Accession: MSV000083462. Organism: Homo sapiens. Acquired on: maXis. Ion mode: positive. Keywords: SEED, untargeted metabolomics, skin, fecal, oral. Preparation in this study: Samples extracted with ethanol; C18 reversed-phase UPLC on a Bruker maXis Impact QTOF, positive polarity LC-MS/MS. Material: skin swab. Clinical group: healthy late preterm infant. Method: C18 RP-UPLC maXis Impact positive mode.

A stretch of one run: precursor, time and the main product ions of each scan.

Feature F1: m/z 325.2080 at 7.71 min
186.2260 -> I=100
187.2285 -> I=9
325.2071 -> I=35

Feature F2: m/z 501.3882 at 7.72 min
115.9666 -> I=1
309.1818 -> I=1
415.1917 -> I=1
433.2060 -> I=3
434.2017 -> I=1
443.3473 -> I=1
451.2135 -> I=1
498.2902 -> I=3
499.2903 -> I=1
499.3877 -> I=11
501.3879 -> I=100

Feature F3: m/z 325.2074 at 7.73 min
184.2128 -> I=12
186.2256 -> I=100
187.2323 -> I=12
215.0269 -> I=5
228.9028 -> I=5
233.9087 -> I=5
325.2089 -> I=50

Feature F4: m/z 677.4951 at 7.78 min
337.1126 -> I=13
338.1181 -> I=3
365.1454 -> I=32
366.1482 -> I=5
675.4801 -> I=2
677.4952 -> I=100

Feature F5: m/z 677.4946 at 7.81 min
337.1139 -> I=30
338.1161 -> I=4
365.1446 -> I=55
366.1490 -> I=8
677.4957 -> I=100

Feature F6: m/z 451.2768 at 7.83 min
395.2152 -> I=10
451.2762 -> I=100

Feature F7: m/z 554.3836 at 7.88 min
551.3748 -> I=5
551.8690 -> I=5
554.3833 -> I=100

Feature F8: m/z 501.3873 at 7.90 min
261.1125 -> I=2
415.1923 -> I=2
433.1968 -> I=3
498.3705 -> I=1
499.3289 -> I=1
499.3853 -> I=15
501.3875 -> I=100

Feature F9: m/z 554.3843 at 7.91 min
337.1147 -> I=2
385.1976 -> I=2
551.3745 -> I=7
552.3865 -> I=2
554.3828 -> I=100

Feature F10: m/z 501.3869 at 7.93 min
261.1163 -> I=1
415.1968 -> I=2
433.2078 -> I=3
434.2033 -> I=1
451.2155 -> I=1
498.3773 -> I=1
499.3857 -> I=14
501.3874 -> I=100

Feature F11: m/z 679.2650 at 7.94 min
337.1136 -> I=51
338.1155 -> I=9
365.1447 -> I=100
366.1478 -> I=26
367.1480 -> I=3
677.4941 -> I=55

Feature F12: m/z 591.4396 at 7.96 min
411.3724 -> I=100
412.3755 -> I=31
413.3798 -> I=3
429.3831 -> I=5
589.4412 -> I=77

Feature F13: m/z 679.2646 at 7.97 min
337.1130 -> I=47
338.1177 -> I=7
365.1438 -> I=100
366.1465 -> I=18
367.1511 -> I=4
677.4953 -> I=75

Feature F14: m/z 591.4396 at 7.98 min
411.3719 -> I=86
412.3748 -> I=29
589.4404 -> I=100
591.4433 -> I=8

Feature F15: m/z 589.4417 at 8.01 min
393.3647 -> I=2
411.3722 -> I=28
412.3757 -> I=7
429.3802 -> I=2
587.3118 -> I=1
589.4424 -> I=100

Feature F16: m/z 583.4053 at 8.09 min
133.0897 -> I=2
267.1615 -> I=2
580.3854 -> I=4
581.3378 -> I=2
581.4163 -> I=3
583.4030 -> I=100

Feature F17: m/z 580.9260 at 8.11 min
267.1644 -> I=57
577.8876 -> I=79
579.3560 -> I=100
579.4175 -> I=62

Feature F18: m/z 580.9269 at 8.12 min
133.0869 -> I=59
385.1877 -> I=61
579.3597 -> I=100

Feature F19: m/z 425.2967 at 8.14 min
153.0006 -> I=4
180.9949 -> I=7
425.2962 -> I=100

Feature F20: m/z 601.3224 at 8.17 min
179.0714 -> I=10
259.0396 -> I=14
315.1036 -> I=34
316.1047 -> I=5
365.1454 -> I=7
471.1870 -> I=9
499.2550 -> I=8
500.2568 -> I=3
501.2682 -> I=5
527.2486 -> I=13
528.2516 -> I=3
545.2576 -> I=16
546.2653 -> I=4
601.3234 -> I=100

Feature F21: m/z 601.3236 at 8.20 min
179.0721 -> I=13
259.0396 -> I=16
315.1040 -> I=40
316.1080 -> I=5
443.1896 -> I=5
471.1845 -> I=11
499.2529 -> I=12
500.2552 -> I=4
501.2698 -> I=5
527.2490 -> I=17
528.2519 -> I=4
545.2601 -> I=16
546.2608 -> I=5
601.3228 -> I=100

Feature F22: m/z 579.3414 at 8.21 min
152.9980 -> I=7
162.9820 -> I=8
180.9938 -> I=54
199.0052 -> I=10
216.9948 -> I=7
219.0103 -> I=8
235.0057 -> I=41
237.0588 -> I=9
244.9898 -> I=23
263.0010 -> I=100
264.0050 -> I=10
319.0654 -> I=15
393.1397 -> I=6
449.2034 -> I=8

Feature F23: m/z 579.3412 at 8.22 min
152.9985 -> I=8
162.9830 -> I=9
180.9937 -> I=49
199.0045 -> I=10
216.9947 -> I=8
219.0101 -> I=11
235.0059 -> I=39
237.0578 -> I=8
244.9897 -> I=23
263.0010 -> I=100
264.0044 -> I=9
319.0651 -> I=15
375.1298 -> I=5
449.2036 -> I=6

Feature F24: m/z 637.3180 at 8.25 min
147.1198 -> I=7
239.0525 -> I=4
337.0311 -> I=24
393.0948 -> I=33
394.0984 -> I=5
469.1285 -> I=5
525.1902 -> I=32
526.1940 -> I=9
581.2537 -> I=100
582.2562 -> I=32
583.2607 -> I=5
637.3175 -> I=37

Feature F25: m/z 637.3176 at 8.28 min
147.1192 -> I=7
239.0526 -> I=4
325.2082 -> I=3
337.0309 -> I=29
338.0350 -> I=3
393.0954 -> I=40
394.0980 -> I=8
469.1256 -> I=8
525.1911 -> I=34
526.1955 -> I=11
581.2544 -> I=100
582.2579 -> I=33
583.2592 -> I=6
637.3184 -> I=38

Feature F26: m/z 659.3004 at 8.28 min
337.1092 -> I=2
581.2455 -> I=3
657.4643 -> I=9
659.3011 -> I=100

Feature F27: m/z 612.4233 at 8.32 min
117.0893 -> I=2
269.1444 -> I=2
283.2705 -> I=2
315.1028 -> I=2
337.1121 -> I=3
561.2609 -> I=3
608.8816 -> I=2
609.3753 -> I=3
609.4226 -> I=3
609.9342 -> I=1
610.3693 -> I=2
610.4180 -> I=2
612.4246 -> I=100

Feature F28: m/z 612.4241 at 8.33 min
175.1387 -> I=1
180.9897 -> I=1
209.0615 -> I=2
259.0417 -> I=1
265.1287 -> I=1
269.1439 -> I=1
283.2656 -> I=1
608.8815 -> I=1
609.3494 -> I=4
609.4142 -> I=3
609.8747 -> I=1
610.3481 -> I=3
610.4321 -> I=1
612.4238 -> I=100

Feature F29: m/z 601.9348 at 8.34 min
179.0714 -> I=33
259.0397 -> I=43
315.1037 -> I=100
316.1060 -> I=17
365.1493 -> I=9
443.1909 -> I=11
471.1852 -> I=30
499.2538 -> I=28
500.2594 -> I=9
501.2681 -> I=10
527.2478 -> I=49
528.2527 -> I=13
545.2601 -> I=48
546.2626 -> I=17

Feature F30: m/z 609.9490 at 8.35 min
175.1366 -> I=19
209.0589 -> I=20
233.1793 -> I=16
313.1990 -> I=16
389.2587 -> I=31
608.3816 -> I=100

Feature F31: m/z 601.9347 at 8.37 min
117.0913 -> I=31
175.1370 -> I=24
179.0706 -> I=37
259.0417 -> I=30
315.1027 -> I=100
365.1453 -> I=40
389.2621 -> I=26
447.3029 -> I=19
471.1861 -> I=24
499.2567 -> I=31
505.3431 -> I=27
527.2491 -> I=47
545.2597 -> I=73
599.3762 -> I=28

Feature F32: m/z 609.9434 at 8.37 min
209.0690 -> I=15
313.2009 -> I=12
331.2187 -> I=13
445.3241 -> I=12
608.3828 -> I=100

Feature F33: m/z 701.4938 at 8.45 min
137.1093 -> I=3
365.1435 -> I=4
699.4557 -> I=3
701.4931 -> I=100

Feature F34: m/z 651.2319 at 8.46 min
309.2856 -> I=13
310.2915 -> I=4
337.1110 -> I=100
338.1145 -> I=25

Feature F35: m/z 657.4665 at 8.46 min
310.2884 -> I=2
654.3807 -> I=1
657.4656 -> I=100

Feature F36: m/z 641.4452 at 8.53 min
325.2069 -> I=12
337.1100 -> I=7
338.1146 -> I=2
389.2572 -> I=1
638.4208 -> I=1
639.4413 -> I=2
641.4444 -> I=100

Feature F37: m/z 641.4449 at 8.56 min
117.0934 -> I=1
175.1378 -> I=2
325.2062 -> I=9
337.1119 -> I=5
338.1114 -> I=2
503.3087 -> I=1
505.3336 -> I=1
621.4289 -> I=1
638.4179 -> I=1
639.3708 -> I=1
639.4506 -> I=1
641.4445 -> I=100

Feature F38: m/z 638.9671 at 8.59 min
157.1077 -> I=28
309.2865 -> I=17
325.2035 -> I=100
337.1104 -> I=88
338.1148 -> I=16
447.3025 -> I=26
635.4300 -> I=17
637.4094 -> I=17

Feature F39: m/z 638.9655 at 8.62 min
325.2051 -> I=81
326.2050 -> I=22
327.2078 -> I=20
337.1110 -> I=100
338.1140 -> I=28
447.2980 -> I=29
635.4400 -> I=29
636.4360 -> I=44
637.3943 -> I=39
637.4423 -> I=27

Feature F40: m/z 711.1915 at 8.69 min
108.0876 -> I=23
117.0943 -> I=9
137.1110 -> I=9
233.1783 -> I=9
323.0953 -> I=9
337.1136 -> I=7
365.1422 -> I=16
366.1425 -> I=7
401.2939 -> I=12
447.3047 -> I=10
563.3786 -> I=7
707.4956 -> I=8
708.4219 -> I=7
709.4740 -> I=100

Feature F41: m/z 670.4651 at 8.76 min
117.0917 -> I=2
157.1066 -> I=1
175.1358 -> I=1
233.1825 -> I=1
325.2007 -> I=1
365.1391 -> I=2
447.3038 -> I=1
505.3511 -> I=1
563.3746 -> I=1
667.3954 -> I=2
667.4446 -> I=3
667.5233 -> I=3
668.5215 -> I=1
670.4651 -> I=100

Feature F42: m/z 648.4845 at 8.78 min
99.0813 -> I=3
108.0874 -> I=8
117.0924 -> I=12
157.1246 -> I=4
175.1352 -> I=8
233.1797 -> I=3
337.1115 -> I=100
338.1134 -> I=12

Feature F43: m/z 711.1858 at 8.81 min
108.0862 -> I=13
115.0769 -> I=14
117.0923 -> I=12
137.1053 -> I=7
166.1306 -> I=10
175.1366 -> I=13
233.1771 -> I=8
337.1112 -> I=7
357.2704 -> I=12
365.1447 -> I=16
366.1475 -> I=10
401.2954 -> I=8
621.4302 -> I=7
709.4780 -> I=100

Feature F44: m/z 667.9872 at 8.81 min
117.0900 -> I=10
175.1339 -> I=7
233.1829 -> I=7
323.0922 -> I=11
325.2081 -> I=13
357.2631 -> I=13
365.1474 -> I=14
366.1458 -> I=9
389.2610 -> I=14
401.2912 -> I=6
505.3355 -> I=9
664.4722 -> I=7
665.4456 -> I=100
666.4474 -> I=71

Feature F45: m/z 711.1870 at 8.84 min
99.0829 -> I=11
108.0874 -> I=15
117.0962 -> I=6
137.1061 -> I=17
175.1365 -> I=9
186.1255 -> I=7
323.0919 -> I=7
337.1122 -> I=7
357.2654 -> I=12
365.1442 -> I=12
401.2918 -> I=7
447.2974 -> I=7
505.3440 -> I=8
709.4727 -> I=100

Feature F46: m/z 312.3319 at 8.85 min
88.0776 -> I=12
105.0344 -> I=25
149.0612 -> I=58
310.3270 -> I=7
312.3311 -> I=100

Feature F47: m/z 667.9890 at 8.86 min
115.0773 -> I=6
175.1300 -> I=6
313.2398 -> I=8
323.0910 -> I=6
325.2042 -> I=8
357.2685 -> I=20
365.1411 -> I=13
401.2962 -> I=14
445.2841 -> I=7
447.2961 -> I=6
621.4234 -> I=6
664.4734 -> I=6
665.4469 -> I=100
666.4489 -> I=41

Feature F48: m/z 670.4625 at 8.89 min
325.2072 -> I=3
365.1432 -> I=5
407.2087 -> I=3
447.2932 -> I=2
503.3325 -> I=2
667.4135 -> I=4
667.4556 -> I=5
668.4186 -> I=4
670.4636 -> I=100

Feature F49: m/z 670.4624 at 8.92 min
115.0754 -> I=8
325.2018 -> I=8
365.1383 -> I=10
366.1476 -> I=6
407.2110 -> I=8
667.4108 -> I=11
667.4457 -> I=14
668.4371 -> I=8
670.4666 -> I=100

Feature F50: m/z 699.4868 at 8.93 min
99.0796 -> I=2
115.0751 -> I=2
117.0900 -> I=6
133.0906 -> I=1
175.1351 -> I=3
311.2988 -> I=2
337.1156 -> I=2
389.2588 -> I=2
402.3632 -> I=2
505.3481 -> I=1
680.6697 -> I=2
696.4360 -> I=2
697.4494 -> I=2
699.4855 -> I=100

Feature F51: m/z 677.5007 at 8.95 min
87.0434 -> I=4
99.0842 -> I=6
108.0851 -> I=5
117.0913 -> I=12
157.1263 -> I=6
175.1370 -> I=10
233.1767 -> I=7
337.1104 -> I=48
338.1163 -> I=9
365.1420 -> I=100
366.1430 -> I=25
677.5056 -> I=3

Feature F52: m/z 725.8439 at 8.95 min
157.1056 -> I=7
175.1368 -> I=5
233.1790 -> I=4
409.2702 -> I=5
438.7978 -> I=5
467.3177 -> I=6
496.3365 -> I=7
583.4137 -> I=4
621.4370 -> I=4
679.4724 -> I=7
723.4134 -> I=8
723.4860 -> I=17
725.8406 -> I=100

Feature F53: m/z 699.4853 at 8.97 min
117.0908 -> I=3
157.1057 -> I=1
175.1365 -> I=1
233.1807 -> I=1
331.2131 -> I=1
337.1047 -> I=1
384.3347 -> I=1
389.2580 -> I=2
447.2980 -> I=1
448.3023 -> I=1
505.3400 -> I=1
563.3759 -> I=1
679.4667 -> I=1
699.4849 -> I=100

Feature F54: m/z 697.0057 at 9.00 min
115.0742 -> I=59
117.0910 -> I=48
175.1363 -> I=53
186.1272 -> I=100
215.1513 -> I=31
331.2182 -> I=40
337.1078 -> I=33
371.2417 -> I=44
389.2571 -> I=52
447.2979 -> I=74
505.3412 -> I=52
563.3759 -> I=41
621.4319 -> I=51
679.4729 -> I=47

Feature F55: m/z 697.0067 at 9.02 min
115.0776 -> I=22
117.0919 -> I=28
157.1098 -> I=22
186.1290 -> I=35
337.1027 -> I=12
384.3328 -> I=100
389.2579 -> I=16
401.3560 -> I=44
447.3032 -> I=19
563.3830 -> I=25
621.4193 -> I=17
665.6058 -> I=40
695.4826 -> I=18

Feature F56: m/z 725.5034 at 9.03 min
117.0924 -> I=12
176.1381 -> I=5
203.0951 -> I=6
232.1214 -> I=5
351.2394 -> I=4
389.2555 -> I=5
438.3000 -> I=5
554.3772 -> I=7
563.3947 -> I=4
679.4647 -> I=6
723.4054 -> I=4
723.4893 -> I=25
723.6100 -> I=91
725.5046 -> I=100

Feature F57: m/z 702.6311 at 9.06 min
117.0921 -> I=4
355.3051 -> I=8
365.1432 -> I=5
384.3325 -> I=77
385.3356 -> I=23
401.3601 -> I=41
402.3617 -> I=11
665.6073 -> I=24
666.6118 -> I=11
698.9823 -> I=12
699.4861 -> I=100
699.9865 -> I=73
700.4879 -> I=30
700.9878 -> I=12

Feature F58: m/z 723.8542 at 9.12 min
117.0948 -> I=89
175.1344 -> I=66
186.1244 -> I=87
380.2512 -> I=85
409.2702 -> I=91
448.2996 -> I=51
496.3366 -> I=63
505.3403 -> I=98
563.3772 -> I=57
583.3990 -> I=69
621.4284 -> I=67
679.4578 -> I=100

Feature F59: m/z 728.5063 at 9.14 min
108.0858 -> I=2
117.0905 -> I=1
175.1365 -> I=2
331.2128 -> I=2
389.2578 -> I=2
447.2973 -> I=3
505.3438 -> I=2
725.5056 -> I=33
725.6128 -> I=2
725.8394 -> I=45
726.1738 -> I=25
726.5058 -> I=16
726.8432 -> I=7
728.5075 -> I=100

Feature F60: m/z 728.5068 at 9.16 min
117.0898 -> I=1
157.1052 -> I=1
175.1304 -> I=1
186.1244 -> I=1
447.2970 -> I=1
505.3420 -> I=2
679.4652 -> I=2
680.4755 -> I=1
725.5043 -> I=22
725.8405 -> I=26
726.1752 -> I=17
726.5040 -> I=8
726.8357 -> I=4
728.5052 -> I=100

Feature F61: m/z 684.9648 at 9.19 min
337.1151 -> I=7
338.1167 -> I=6
364.3628 -> I=10
365.3722 -> I=6
366.1459 -> I=6
381.3901 -> I=49
382.3981 -> I=15
487.3376 -> I=6
645.6413 -> I=29
646.6392 -> I=22
647.6499 -> I=8
661.4658 -> I=5
683.4487 -> I=11
684.9642 -> I=100

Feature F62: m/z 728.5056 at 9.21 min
117.0931 -> I=1
175.1356 -> I=1
337.1105 -> I=4
389.2553 -> I=2
447.2993 -> I=2
505.3383 -> I=2
563.3842 -> I=1
621.4295 -> I=1
725.5042 -> I=16
725.8375 -> I=20
726.1703 -> I=16
726.5065 -> I=6
726.8438 -> I=2
728.5059 -> I=100

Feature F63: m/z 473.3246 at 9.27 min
116.9740 -> I=5
249.0731 -> I=17
305.1350 -> I=50
306.1332 -> I=12
307.1180 -> I=12
361.1984 -> I=100
362.2021 -> I=26
363.1752 -> I=10
417.2589 -> I=14
471.3561 -> I=8

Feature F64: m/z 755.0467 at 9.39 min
115.0745 -> I=32
117.0920 -> I=90
157.1075 -> I=36
175.1356 -> I=57
186.1253 -> I=43
389.2558 -> I=60
447.2997 -> I=67
505.3394 -> I=54
563.3820 -> I=55
621.4186 -> I=50
622.4301 -> I=34
679.4846 -> I=43
737.5060 -> I=42
753.4949 -> I=100

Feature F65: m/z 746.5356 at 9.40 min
115.0762 -> I=38
117.0923 -> I=81
175.1354 -> I=69
313.2004 -> I=31
331.2154 -> I=29
389.2561 -> I=91
447.2989 -> I=92
448.3001 -> I=30
505.3426 -> I=100
563.3815 -> I=72
621.4272 -> I=57
679.4670 -> I=53
737.5096 -> I=47
744.8533 -> I=49

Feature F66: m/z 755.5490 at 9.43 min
115.0773 -> I=46
175.1355 -> I=47
186.1272 -> I=66
233.1765 -> I=52
331.2151 -> I=55
387.2386 -> I=47
389.2552 -> I=88
447.2982 -> I=76
505.3384 -> I=78
563.3825 -> I=60
621.4283 -> I=47
680.4708 -> I=52
737.5024 -> I=46
753.4841 -> I=100

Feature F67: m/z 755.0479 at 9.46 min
99.0818 -> I=27
115.0768 -> I=31
117.0909 -> I=39
157.1221 -> I=49
186.1297 -> I=57
331.2095 -> I=30
389.2535 -> I=28
447.3013 -> I=60
505.3422 -> I=64
563.3846 -> I=55
621.4138 -> I=33
680.4656 -> I=35
737.5132 -> I=46
753.5007 -> I=100

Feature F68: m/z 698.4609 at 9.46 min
117.0918 -> I=6
175.1378 -> I=5
337.1063 -> I=4
384.3309 -> I=6
401.3605 -> I=7
675.4534 -> I=8
698.4565 -> I=100

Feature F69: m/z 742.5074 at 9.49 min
115.0756 -> I=19
117.0938 -> I=12
175.1360 -> I=8
233.1753 -> I=6
371.2493 -> I=5
389.2576 -> I=12
445.2845 -> I=14
447.2847 -> I=5
505.3455 -> I=7
563.3841 -> I=7
621.4242 -> I=7
679.4604 -> I=7
737.5083 -> I=6
742.5022 -> I=100

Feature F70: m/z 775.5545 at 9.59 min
115.0761 -> I=42
117.0920 -> I=91
157.1065 -> I=30
175.1359 -> I=63
186.1266 -> I=34
233.1768 -> I=43
331.2135 -> I=38
389.2559 -> I=94
447.2998 -> I=100
505.3396 -> I=83
563.3810 -> I=90
621.4241 -> I=79
679.4659 -> I=68
737.5102 -> I=44

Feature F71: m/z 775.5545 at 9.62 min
115.0761 -> I=63
117.0918 -> I=87
157.1063 -> I=38
175.1363 -> I=50
186.1260 -> I=48
233.1775 -> I=41
313.2031 -> I=36
389.2553 -> I=76
447.2986 -> I=100
505.3393 -> I=86
563.3821 -> I=69
621.4211 -> I=61
679.4659 -> I=58
737.5106 -> I=48

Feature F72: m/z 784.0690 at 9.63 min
99.0797 -> I=30
115.0761 -> I=36
117.0925 -> I=67
175.1352 -> I=50
186.1261 -> I=43
389.2551 -> I=52
447.3038 -> I=70
505.3405 -> I=100
563.3865 -> I=46
621.4227 -> I=60
679.4568 -> I=31
725.4976 -> I=42
725.8421 -> I=56
726.1682 -> I=41

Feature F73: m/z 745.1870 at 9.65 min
99.0801 -> I=4
233.1145 -> I=3
389.2542 -> I=4
438.2964 -> I=6
447.3078 -> I=3
467.3153 -> I=7
496.8347 -> I=4
525.3508 -> I=4
563.3777 -> I=3
603.5379 -> I=4
621.4282 -> I=3
664.0449 -> I=3
743.5068 -> I=4
745.1857 -> I=100

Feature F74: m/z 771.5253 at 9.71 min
99.0803 -> I=7
115.0765 -> I=13
117.0930 -> I=13
175.1359 -> I=12
233.1798 -> I=8
389.2579 -> I=12
447.2953 -> I=19
505.3399 -> I=11
561.3774 -> I=9
563.3845 -> I=11
619.4177 -> I=8
679.4617 -> I=8
737.5080 -> I=9
771.5270 -> I=100

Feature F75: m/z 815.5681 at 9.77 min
117.0915 -> I=2
175.1360 -> I=2
186.1246 -> I=2
331.2275 -> I=1
337.1116 -> I=2
389.2552 -> I=1
447.2973 -> I=1
505.3345 -> I=2
621.4269 -> I=1
622.4329 -> I=1
679.4722 -> I=2
737.5089 -> I=1
795.5471 -> I=1
815.5672 -> I=100

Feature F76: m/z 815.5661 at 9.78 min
117.0934 -> I=1
157.1048 -> I=1
175.1292 -> I=1
233.1786 -> I=1
337.1077 -> I=1
447.3000 -> I=3
505.3428 -> I=1
563.3793 -> I=2
564.3813 -> I=1
621.4271 -> I=2
622.4330 -> I=1
679.4602 -> I=2
737.5033 -> I=1
815.5662 -> I=100

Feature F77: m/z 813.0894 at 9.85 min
117.0924 -> I=62
157.1048 -> I=50
175.1395 -> I=59
215.1483 -> I=80
233.1795 -> I=42
337.1061 -> I=100
389.2549 -> I=99
447.3007 -> I=93
505.3488 -> I=53
563.3817 -> I=47
679.4667 -> I=48
737.5134 -> I=40

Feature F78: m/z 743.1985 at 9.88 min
117.0913 -> I=72
186.1264 -> I=63
203.0963 -> I=74
389.2504 -> I=81
409.2657 -> I=74
429.2877 -> I=62
438.2940 -> I=81
467.3158 -> I=89
467.8104 -> I=100
496.3372 -> I=77
496.8340 -> I=69
525.3488 -> I=72
563.3853 -> I=69
737.5077 -> I=85

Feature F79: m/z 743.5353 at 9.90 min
117.0935 -> I=65
157.1238 -> I=49
175.1324 -> I=48
389.2552 -> I=45
409.2646 -> I=84
438.2931 -> I=78
447.2975 -> I=100
467.3105 -> I=52
467.8202 -> I=49
496.3318 -> I=66
525.3566 -> I=61
554.3689 -> I=50
621.4153 -> I=45
679.4713 -> I=45

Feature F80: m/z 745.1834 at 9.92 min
117.0919 -> I=5
175.1382 -> I=3
380.2449 -> I=4
409.2702 -> I=2
438.2907 -> I=5
447.2960 -> I=3
467.3274 -> I=3
496.3358 -> I=4
496.8361 -> I=2
505.3344 -> I=3
563.3815 -> I=2
621.4243 -> I=2
737.5062 -> I=4
745.1834 -> I=100

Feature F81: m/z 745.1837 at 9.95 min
117.0903 -> I=2
175.1351 -> I=3
186.1240 -> I=2
409.2679 -> I=2
438.2922 -> I=3
438.7960 -> I=3
467.3098 -> I=2
496.3397 -> I=2
505.3331 -> I=3
525.3520 -> I=2
525.8700 -> I=2
679.4622 -> I=3
737.5125 -> I=2
745.1836 -> I=100

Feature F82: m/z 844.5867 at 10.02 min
117.0910 -> I=1
157.1241 -> I=2
186.1239 -> I=2
206.1407 -> I=1
233.1747 -> I=1
389.2547 -> I=2
447.2941 -> I=2
505.3538 -> I=2
563.3881 -> I=3
621.4243 -> I=3
622.4239 -> I=2
737.5093 -> I=1
795.5498 -> I=2
844.5868 -> I=100

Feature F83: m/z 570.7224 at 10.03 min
174.0766 -> I=5
175.0731 -> I=4
203.0973 -> I=5
204.0930 -> I=4
232.1201 -> I=4
261.1391 -> I=4
570.7227 -> I=100

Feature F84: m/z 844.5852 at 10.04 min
117.0893 -> I=4
157.1052 -> I=4
175.1326 -> I=2
233.0819 -> I=2
337.1108 -> I=2
389.2559 -> I=2
447.2917 -> I=2
448.3023 -> I=1
505.3303 -> I=2
563.3806 -> I=3
621.4211 -> I=4
679.4814 -> I=2
737.5237 -> I=2
844.5878 -> I=100

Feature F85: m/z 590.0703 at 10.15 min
174.0752 -> I=3
447.2925 -> I=3
590.0684 -> I=100

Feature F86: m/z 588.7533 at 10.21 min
155.0813 -> I=39
174.0752 -> I=74
175.0735 -> I=36
175.1327 -> I=52
203.0960 -> I=77
232.1147 -> I=100
261.1353 -> I=72
447.3092 -> I=72
467.8202 -> I=36
505.3361 -> I=47
558.0215 -> I=72
563.3792 -> I=44
586.0508 -> I=52

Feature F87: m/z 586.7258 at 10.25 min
117.0920 -> I=48
174.0757 -> I=78
203.0980 -> I=75
232.1166 -> I=53
314.2110 -> I=46
389.2598 -> I=71
409.2693 -> I=48
438.2879 -> I=56
439.2972 -> I=42
447.2953 -> I=73
448.2978 -> I=55
505.3346 -> I=52
558.0217 -> I=100
563.3768 -> I=49

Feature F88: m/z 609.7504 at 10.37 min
117.0918 -> I=2
155.0780 -> I=4
186.1278 -> I=2
261.1300 -> I=3
389.2546 -> I=4
438.2854 -> I=3
563.3758 -> I=3
609.7521 -> I=100

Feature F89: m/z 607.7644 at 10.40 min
155.0792 -> I=67
174.0766 -> I=65
175.0700 -> I=57
186.1296 -> I=54
203.0909 -> I=77
204.0965 -> I=45
232.1194 -> I=77
233.1113 -> I=48
249.0611 -> I=53
262.1343 -> I=54
389.2491 -> I=44
438.2878 -> I=54
447.2900 -> I=80
505.3387 -> I=100

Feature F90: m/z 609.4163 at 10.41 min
117.0913 -> I=2
155.0805 -> I=1
175.0716 -> I=2
175.1363 -> I=2
203.0941 -> I=3
232.1156 -> I=2
249.0688 -> I=2
313.2017 -> I=1
389.2563 -> I=2
409.2708 -> I=1
438.2841 -> I=1
447.2960 -> I=3
563.3896 -> I=1
609.4154 -> I=100

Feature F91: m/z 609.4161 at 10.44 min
155.0827 -> I=1
174.0732 -> I=3
175.1369 -> I=1
203.0941 -> I=2
232.1170 -> I=2
233.1148 -> I=2
380.2543 -> I=1
389.2540 -> I=1
438.2875 -> I=1
447.2943 -> I=2
467.3167 -> I=1
505.3394 -> I=2
563.3763 -> I=2
609.4139 -> I=100
